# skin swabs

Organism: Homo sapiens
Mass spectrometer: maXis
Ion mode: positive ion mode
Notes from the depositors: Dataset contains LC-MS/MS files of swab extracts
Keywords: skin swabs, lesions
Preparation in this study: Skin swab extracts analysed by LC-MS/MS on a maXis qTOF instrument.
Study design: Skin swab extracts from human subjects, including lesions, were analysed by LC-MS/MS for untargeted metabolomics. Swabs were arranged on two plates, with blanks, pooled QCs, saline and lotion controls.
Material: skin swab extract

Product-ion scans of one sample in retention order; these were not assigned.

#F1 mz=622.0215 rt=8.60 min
622.0236	999
413.9725	200
540.0004	192
101.0921	155
455.9909	137
224.9638	118
131.0994	117
300.2289	116
294.2290	114
453.1845	114
332.9326	112
604.5922	108
325.1398	102
455.0058	100
478.9542	95
232.9204	94
117.0886	93
324.9521	93
479.1428	93
89.0573	86
284.8088	86
620.3495	86
254.8231	85
620.4297	83
321.2009	82
267.9372	81
338.1763	81
257.0287	79

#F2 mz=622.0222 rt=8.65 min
622.0221	999
231.1542	222
257.2511	214
316.2367	185
310.2994	176
477.9808	172
115.1020	166
189.0104	162
547.3659	162
235.1532	155
425.7521	151
284.8021	149
521.3745	149
190.0948	143
246.9117	141
284.8167	135
305.8360	122
228.1383	118
583.3989	116
223.9250	114
619.3322	114
311.2004	112
417.8185	112
583.4650	112
619.4056	112
492.2098	108
428.3323	106
352.9424	104

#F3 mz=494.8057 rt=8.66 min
475.4023	999
453.7923	851
296.3315	782
97.1061	738
228.1192	738
408.7692	738
190.8736	721
318.8196	721
425.0274	713
172.8608	686
209.8912	643
263.0667	625
477.8219	600
190.8959	582
351.0268	582
381.7956	573
255.1257	565
356.2295	556
492.5497	547
317.7920	539
454.7057	513
477.3169	495
355.2861	486
454.7957	486
367.7358	469
225.1443	460
333.9243	460
364.7922	460

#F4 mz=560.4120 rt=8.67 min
175.1314	999
233.1731	812
117.0885	736
115.1110	718
173.1522	675
173.1167	311
293.2339	243
175.2121	240
304.8438	240
176.1365	223
119.0912	210
228.1144	210
117.0659	202
157.1227	202
317.1933	190
507.4080	190
292.2135	177
174.1601	172
519.0016	170
249.1053	167
308.8064	164
349.2990	162
205.9311	159
158.0679	154
407.2997	154
290.2284	149
291.1796	147
423.8287	147

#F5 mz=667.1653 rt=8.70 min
429.0876	999
355.0727	692
430.0904	644
341.0165	596
343.0125	395
239.1668	382
359.0259	339
360.0250	334
457.8044	289
221.0858	286
239.0927	283
431.0868	278
309.2827	256
665.4331	256
281.0513	243
228.1082	235
295.0959	230
474.9901	219
147.0666	211
326.9831	211
282.0475	208
287.9663	208
268.9999	206
101.0697	200
450.7362	200
566.5720	198
175.9533	195
565.5984	190

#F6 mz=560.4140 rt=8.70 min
117.0891	999
115.1084	306
175.1312	290
233.1783	229
173.1511	135
393.0316	111
115.0738	104
349.2495	95
175.1548	94
173.1787	91
177.1414	88
291.2020	87
535.6744	87
279.1776	84
99.0799	83
294.2500	76
407.3112	72
101.1148	71
291.2288	71
465.3402	71
171.0991	62
272.2614	61
404.7368	60
516.9250	57
518.9070	57
292.2166	52
344.7662	52
535.3088	52

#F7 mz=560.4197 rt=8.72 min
175.1293	999
173.1492	753
117.0866	545
115.1089	453
176.1393	216
233.1708	200
367.2657	191
351.2762	170
157.1284	151
228.1218	148
116.1147	140
173.1147	138
196.8510	133
278.9087	127
109.0971	121
139.0473	121
411.3015	118
118.0913	113
522.4112	111
489.7001	106
484.3376	102
541.3940	100
288.2828	98
321.8879	98
392.1864	95
190.9005	94
449.2752	89
233.2313	86

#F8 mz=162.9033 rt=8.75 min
162.8998	999
163.0887	743
162.0956	512

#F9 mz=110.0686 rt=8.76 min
110.0705	999
97.9529	124

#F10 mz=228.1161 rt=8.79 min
228.1175	999
210.0677	121
212.1312	111
218.0214	102
141.9327	94
223.9883	91
127.9778	62

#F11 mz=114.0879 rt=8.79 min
114.0900	999
113.0565	324

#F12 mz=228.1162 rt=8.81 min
172.0833	999
211.0761	764
200.9753	679
115.0704	604
200.0961	604
187.9341	490

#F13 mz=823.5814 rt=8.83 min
823.5894	999
820.6168	112
821.5720	69
485.0972	49
236.2377	48
215.1618	47
486.1261	46
819.6051	45
452.7222	39
680.8115	39
191.1189	39
784.9482	38
286.0460	38
228.1119	37
559.5554	37
262.2227	36
617.5069	36
214.1506	35
629.8667	34
736.4971	34
407.3181	33
449.1157	33
255.1486	32
620.2773	31
787.7524	31
256.1664	30
622.5227	30
430.9314	29

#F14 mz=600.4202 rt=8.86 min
173.1499	999
115.1077	543
117.0855	490
231.1954	447
174.1562	323
233.1741	321
347.2724	247
485.3392	215
389.2596	213
445.3186	209
289.2336	204
369.2568	195
243.1736	177
232.2686	176
151.1132	172
308.0170	160
115.0780	156
168.0776	153
497.9166	145
329.2507	135
264.1869	133
213.1080	131
214.1529	131
460.9737	128
173.1125	126
254.1882	126
486.3491	126
81.0287	124

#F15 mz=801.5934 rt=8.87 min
319.2678	999
261.2180	646
801.6024	233
205.1575	205
551.4521	180
349.2627	176
253.1815	171
377.2823	157
483.3481	157
646.4464	155
462.2890	148
293.2155	138
367.2468	135
460.2179	133
367.3332	125
116.0721	121
377.3187	121
175.1454	114
177.1247	110
561.5436	110
759.5617	110
487.3169	106
493.3969	99
309.2322	95
740.4497	95
429.2980	93
511.3907	91
614.8130	89

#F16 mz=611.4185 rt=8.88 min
611.4208	999
173.1621	40
600.4288	37
609.4308	26
289.2398	22
161.1249	22
233.1727	22
175.1785	17
231.1896	17
429.2692	16
331.2039	15
371.2381	15
387.2296	13
609.1852	13
609.7379	13
447.2847	13
551.6268	13
281.1114	12
234.9667	12
283.2803	12
372.2425	12
568.9919	12
446.8615	11
528.9811	11
570.3146	11
338.7859	11
602.4320	10

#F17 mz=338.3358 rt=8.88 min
338.3400	999
270.1328	228
168.8678	207
321.3102	197
184.1780	181
282.2801	181
128.0962	176
157.1194	166
319.2947	158
97.1043	156
258.8700	113

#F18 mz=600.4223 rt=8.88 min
173.1521	999
115.1110	805
231.1927	678
117.0893	580
175.1331	466
233.1716	363
348.2854	344
243.1695	327
347.2726	327
330.2366	304
427.3066	265
371.2349	259
214.1502	255
545.3762	238
311.2222	225
81.0299	210
387.2704	210
369.2646	187
331.2517	176
272.6960	171
544.4006	169
582.7241	169
429.2798	168
371.1597	166
486.3418	164
597.4345	164
231.9225	161
543.3788	155

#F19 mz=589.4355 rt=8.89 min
117.0892	999
175.1343	935
173.1534	803
587.5471	755
115.1094	742
291.2146	350
233.1722	284
174.1577	227
231.1875	209
118.0931	165
232.1549	156
225.0387	150
309.2274	147
307.2484	123
116.9858	119
215.7877	119
118.9604	112
310.3067	110
115.0684	103
228.1172	95
408.3051	95
419.1349	84
586.3928	84
159.1342	82
176.1433	82
190.9042	81
234.1743	77
271.1596	75

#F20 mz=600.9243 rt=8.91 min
173.1523	999
233.1697	760
117.0909	673
115.1127	590
185.1366	496
81.0297	387
124.0844	378
157.1241	376
174.1571	361
228.1167	340
101.0899	338
427.3003	286
231.1920	269
291.2233	255
272.1909	250
179.9967	236
83.0820	229
235.1757	217
231.1743	215
429.2862	208
82.0331	205
221.9810	205
447.3210	203
113.1335	196
283.0867	194
309.2271	191
232.1962	184
358.2706	184

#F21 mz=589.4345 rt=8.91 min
117.0882	999
115.1102	926
175.1317	719
233.1739	578
587.4186	404
349.2528	339
523.3947	339
173.1503	334
587.5416	284
101.0964	280
291.2264	230
215.1661	228
97.0586	226
232.1988	221
231.2185	205
306.8232	190
110.0693	186
444.2229	181
384.9460	179
111.0645	167
347.2257	167
160.1394	165
281.9028	165
169.0790	162
231.1606	160
101.0677	153
462.9375	150
423.0598	146

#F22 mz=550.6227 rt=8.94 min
550.6238	999
298.3440	100
310.0327	89
354.1195	89
512.9897	73
211.0607	69
330.1037	69
489.4201	55
533.4359	52
461.0065	51
379.1451	46
509.3069	45
323.2547	43
208.9075	42
547.4686	41
327.0310	27

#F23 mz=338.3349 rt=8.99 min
338.3388	999
321.3138	165
165.1602	124
83.0863	120
279.1157	116
111.1149	100
303.2917	97
151.1407	88
142.1368	87
137.1301	83
170.1472	73
299.0592	73
331.6692	73
179.0094	61
109.0951	57
304.3116	55
256.8592	52

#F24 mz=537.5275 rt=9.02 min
537.5322	999
282.2764	914
489.7982	561
471.7909	236
363.7821	213
281.2927	206
299.3086	191
289.7828	186
228.1167	142
283.2834	109
200.8733	102
408.7854	98
221.9822	97
318.7928	96
471.8501	93
307.7959	89
319.7979	89
453.7785	89
217.8020	86
370.1994	83
462.2757	82
512.8389	79
295.1821	78
485.9790	78
223.0648	77
274.8102	76
191.9031	74
277.1827	73

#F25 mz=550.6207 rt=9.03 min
550.6253	999
98.9830	95
192.0561	92
381.7989	84
246.8366	75
236.1306	74
342.7647	58
273.0052	57
282.2740	56
279.1524	54
371.0929	49
532.4730	49
254.9852	48
509.9805	47
230.1386	46
298.3494	45
506.8563	45
350.2372	42
229.1884	41
533.4012	40

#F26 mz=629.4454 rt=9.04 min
173.1513	999
115.1099	867
243.1738	290
233.1682	281
231.1915	235
81.0263	232
291.2097	204
116.1129	195
272.1923	189
175.1323	180
347.2773	180
445.3157	155
118.0906	153
117.0877	146
214.1529	146
311.2153	139
387.2555	134
228.1147	124
485.3415	116
107.9836	115
372.2461	113
371.0949	107
486.2592	103
185.1272	101
310.2366	101
140.0863	98
298.1970	96
314.0817	96

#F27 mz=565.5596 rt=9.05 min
565.5652	999
310.3069	891
228.1206	880
299.3022	460
282.2820	308
242.8315	237
542.1294	237
281.2776	234
327.3311	218
200.0127	187
563.3685	179
279.2384	173
309.3174	171
499.8326	163
500.1972	158
283.2825	155
247.0055	152
559.9772	147
300.2831	142
190.8846	139
312.3280	134
427.0469	134
265.2500	129
563.5986	126
308.9707	116
402.7289	105
395.0331	100
310.9750	84

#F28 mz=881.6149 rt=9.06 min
562.3721	999
640.9563	923
600.0981	830
256.1331	821
880.0974	805
591.7336	695
581.4266	627
773.4539	618
447.2720	601
800.8660	601
233.1717	593
834.8279	576
206.1408	567
836.9653	559
878.7793	551
837.2041	542
879.6522	508
795.5073	491
879.5998	491
393.9842	483
878.6545	483
175.1327	432
552.1567	432
645.5529	423
712.9188	415
846.1713	407
573.4466	389
377.8187	381

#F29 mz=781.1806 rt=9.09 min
781.1852	999
355.0678	168
373.0996	147
447.1193	101
371.1025	98
372.1053	93
429.0858	91
357.0707	83
283.0496	74
446.1152	59
342.0144	58
224.0683	58
286.0120	57
356.0596	56
299.0670	56
281.0575	56
611.0561	53
430.0875	52
693.9903	51
448.1160	45
634.6590	45
505.0987	45
779.2132	45
233.1794	44
449.1115	41
504.1245	41
343.0568	41
372.1705	41

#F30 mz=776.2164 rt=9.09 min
355.0669	999
371.0983	842
281.0476	383
356.0688	376
359.0262	351
299.0615	302
266.9960	260
341.0237	255
429.0825	238
430.0844	237
223.0610	223
297.0812	181
389.1091	180
503.1104	178
285.0051	177
504.1062	150
372.1045	149
445.1210	140
447.1212	138
282.0484	126
742.1993	118
357.0626	108
373.0974	107
268.9967	106
265.0143	97
415.0372	96
431.0826	90
505.1161	79

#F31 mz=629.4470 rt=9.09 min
173.1529	999
117.0895	607
115.1108	482
231.1914	462
289.2348	289
81.0312	282
485.2958	282
252.1797	195
464.3698	185
243.1911	176
228.1372	175
186.1224	152
157.1262	147
445.3069	144
174.1572	142
173.0310	140
371.2532	140
249.2022	135
247.1963	132
330.2334	130
487.3719	125
159.1358	123
430.2709	121
503.3203	121
622.4454	121
261.1613	118
583.1174	118
303.0170	113

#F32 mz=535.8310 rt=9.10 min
282.2763	999
489.8038	973
408.7834	699
363.7850	431
274.8017	399
490.8158	342
281.2961	300
283.2773	281
201.8622	279
409.7849	277
471.7881	263
228.1253	246
109.0968	216
276.1178	213
318.7721	206
373.8059	202
533.5256	202
106.0331	199
299.3026	197
272.7954	192
399.8145	185
507.8268	178
291.8153	169
310.7931	169
477.3121	166
487.8266	166
244.0672	160
364.7850	160

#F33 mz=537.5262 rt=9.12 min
282.2779	999
489.8116	750
318.7900	714
537.5340	608
299.3059	598
363.7837	554
426.7896	393
471.8034	381
289.7903	367
336.7931	359
228.1173	345
281.2941	321
246.8016	277
274.7962	267
535.8504	249
203.0523	217
273.7910	217
201.8625	195
244.7900	195
465.7914	173
309.0986	159
457.3695	159
408.7892	155
197.0768	140
132.9569	136
381.8062	136
291.8080	132
190.8972	130

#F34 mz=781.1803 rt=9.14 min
266.9973	999
357.0655	978
283.0473	581
343.0079	497
693.9898	401
778.0748	364
221.0485	351
223.0686	347
209.0310	330
373.0938	318
716.9871	314
297.0515	301
238.9615	297
431.0809	297
743.9443	297
374.0929	288
430.9410	288
621.4072	288
232.1618	276
234.0256	272
537.1750	268
745.1807	263
448.1295	259
371.1085	251
356.0722	230
417.0518	226
268.9897	222
579.3397	217

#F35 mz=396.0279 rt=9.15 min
228.1194	999
394.2057	423
226.0933	396
188.9067	347
117.0702	342
121.0610	301
333.8230	292
337.3144	266
329.9536	194
362.1964	171
354.3490	144
394.3353	144
236.7646	72
221.0754	54

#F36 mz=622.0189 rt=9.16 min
622.0256	999
421.2108	160
228.1219	158
353.9448	158
413.9782	158
265.0403	144
474.8399	144
181.0652	142
229.1133	132
357.1329	129
227.9212	126
281.2956	126
327.9614	118
244.9237	113
276.1415	113
287.9445	113
282.2838	109
566.6059	109
331.9485	105
456.1574	102
274.9302	93
215.8002	89
301.7272	89
438.7272	89
619.5173	89
561.9852	88
453.7563	81
414.9814	80

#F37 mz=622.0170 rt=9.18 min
228.1167	999
619.4336	940
219.9829	779
393.9852	779
353.9492	737
251.1910	652
282.2697	652
284.0935	644
604.3500	635
228.9163	618
558.0306	610
465.4308	593
365.2523	559
212.9157	542
439.0334	542
260.9472	534
190.8888	491
534.7125	491
330.9900	483
536.7830	474
540.0260	466
532.0479	457
534.4031	457
620.2829	440
395.0318	398
483.3632	330
395.9598	322
539.9875	322

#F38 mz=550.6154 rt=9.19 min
548.0560	999
343.1198	897
170.0237	692
294.8675	692
101.0656	676
536.9929	669
528.9797	606
363.2907	574
180.8728	566
301.0423	566
433.2434	566
490.0707	558
291.2116	551
166.9450	543
400.0603	543
468.9724	543
535.2747	519
162.9316	511
296.2671	417
471.3012	401
237.0754	385
299.1808	346
335.1652	346
204.1446	315
512.7645	315

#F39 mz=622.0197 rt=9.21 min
451.4695	999
124.0842	930
250.9193	844
248.9171	749
152.9737	646
331.9418	603
302.2949	560
455.9730	543
619.5585	525
560.9577	517
539.9948	508
564.6235	491
252.9339	482
290.9260	474
153.0595	448
578.9293	448
620.4368	439
269.9330	413
349.2891	387
558.0242	387
373.9658	267
619.4434	258
535.3915	224
459.7292	207
562.0493	172

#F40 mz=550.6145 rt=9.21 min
110.0675	999
389.1330	853
197.1936	780
509.5447	715
282.2851	706
228.1142	698
264.8304	674
175.1306	658
447.7922	617
508.9989	609
298.3481	560
254.2416	552
206.1359	544
531.1083	495
223.0499	463
548.9447	447
272.8046	438
473.4640	430
310.0395	414
479.9328	382
385.1805	357
508.9434	357
532.5070	357
117.9580	341
295.3163	341
377.7872	341
134.0152	333
533.4374	333

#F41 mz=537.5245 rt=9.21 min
282.2826	999
426.8010	412
489.8058	412
471.7872	391
363.7888	345
281.2953	237
512.8302	230
453.7802	190
319.7946	162
308.8087	154
408.7899	149
318.7943	145
371.1440	141
246.8113	135
333.8654	126
336.8226	119
427.8041	117
493.8340	114
254.0455	113
287.9644	112
356.1411	112
184.9294	106
299.3026	103
146.0333	102
289.7930	102
477.2971	102
494.8020	102
273.8016	100

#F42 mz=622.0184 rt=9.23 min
622.0273	999
228.1209	343
540.0121	258
558.0098	249
254.9271	203
620.3544	203
477.0012	199
269.9268	189
393.9792	186
278.1896	182
413.9828	165
250.1755	161
579.5072	159
331.0042	147
256.8656	145
604.5863	145
289.9562	140
403.7618	113
316.7532	111
529.8279	103
362.0221	98
328.7306	96
579.0366	96
578.7251	92
363.0383	54
615.2962	44
563.6967	40
197.0699	25

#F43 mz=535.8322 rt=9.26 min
282.2778	999
471.7900	853
489.8039	730
453.7857	461
487.8141	434
363.7888	413
381.7923	411
507.8154	371
512.8248	313
274.7961	311
283.2770	296
408.7843	277
318.7904	263
491.7998	252
452.8082	238
278.8752	234
289.7926	225
244.8253	219
495.8210	206
281.2950	202
405.7915	198
201.8635	196
451.8006	196
270.9796	188
494.8098	184
465.7998	169
172.8617	165
479.3212	165

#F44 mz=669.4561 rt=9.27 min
669.4606	999
666.9872	116
667.4886	60
231.1879	56
175.1285	54
658.9700	49
330.2320	40
115.1095	39
214.1465	36
667.5697	33
584.5181	31
99.0815	31
301.2077	30
228.1161	30
382.3751	29
174.0842	29
612.5851	27
102.0957	27
288.0514	25
289.2630	25
101.0932	24
429.0764	24
431.0751	23
283.2643	23
289.1868	22
645.5979	22
329.2263	21
428.9957	21

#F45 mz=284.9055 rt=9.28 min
261.8893	999
243.8800	597
228.1167	402
117.9542	369
238.8789	362
279.9111	362
281.8977	308
157.0811	300
215.8830	286
240.8688	268
192.8714	253
245.8710	253
263.8889	243
238.1740	228
223.2030	217
245.8977	217
230.8618	214
241.9915	210
233.8963	181
232.8507	170
266.1582	170
225.1474	148
202.8633	105

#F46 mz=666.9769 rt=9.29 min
666.9782	999
173.1503	728
115.1095	708
355.0674	401
664.5316	339
117.0891	333
106.0328	321
501.3566	318
532.6733	280
113.0580	268
191.0239	259
272.2075	259
427.2913	247
310.2740	226
166.1237	217
307.2360	208
207.0408	205
658.9913	205
312.3006	193
347.2737	187
497.0832	187
641.5041	184
465.1854	181
430.2819	178
361.0254	161
603.4296	161
98.9838	158
256.9220	158

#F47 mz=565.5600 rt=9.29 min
282.2724	999
565.5642	799
310.3072	617
311.3062	529
228.1237	420
527.0016	317
562.6323	279
407.9922	264
268.1053	259
308.2892	253
518.5293	244
231.0111	229
328.3170	217
466.9244	209
229.1233	200
276.9856	200
299.2994	167
330.8411	159
380.9743	144
485.0337	132
362.1113	129
521.1774	129
278.7050	126
399.1707	126
502.9625	100
539.9528	97
395.2234	85

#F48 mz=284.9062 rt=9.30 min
261.8973	999
230.8644	649
228.1180	436
245.8734	420
217.8851	417
233.8959	372
283.1541	290
284.9074	290
225.8848	283
247.2215	264
226.1014	245
261.9265	200
220.8627	191
265.2437	175
238.8718	165
235.8942	162
243.8746	162
232.8560	108
239.0477	57

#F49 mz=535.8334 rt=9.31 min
489.8014	999
282.2772	588
408.7821	309
363.7924	307
490.7991	292
281.2898	257
316.7951	188
453.7834	183
427.7973	175
471.7906	173
319.7915	171
274.7948	156
291.8049	147
172.8624	132
489.9762	126
512.8087	123
318.7883	119
465.7773	113
291.8391	112
454.7951	106
215.7908	103
216.8746	103
283.2841	100
299.2926	96
215.8070	95
474.9779	95
289.7859	89
377.7974	89

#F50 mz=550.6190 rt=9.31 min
550.6260	999
471.9727	140
228.1255	126
298.3411	120
531.3444	102
380.7941	90
298.3716	89
296.3324	68
548.6202	63
530.3894	55
288.1470	49

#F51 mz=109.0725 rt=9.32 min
109.0746	999
108.0675	144
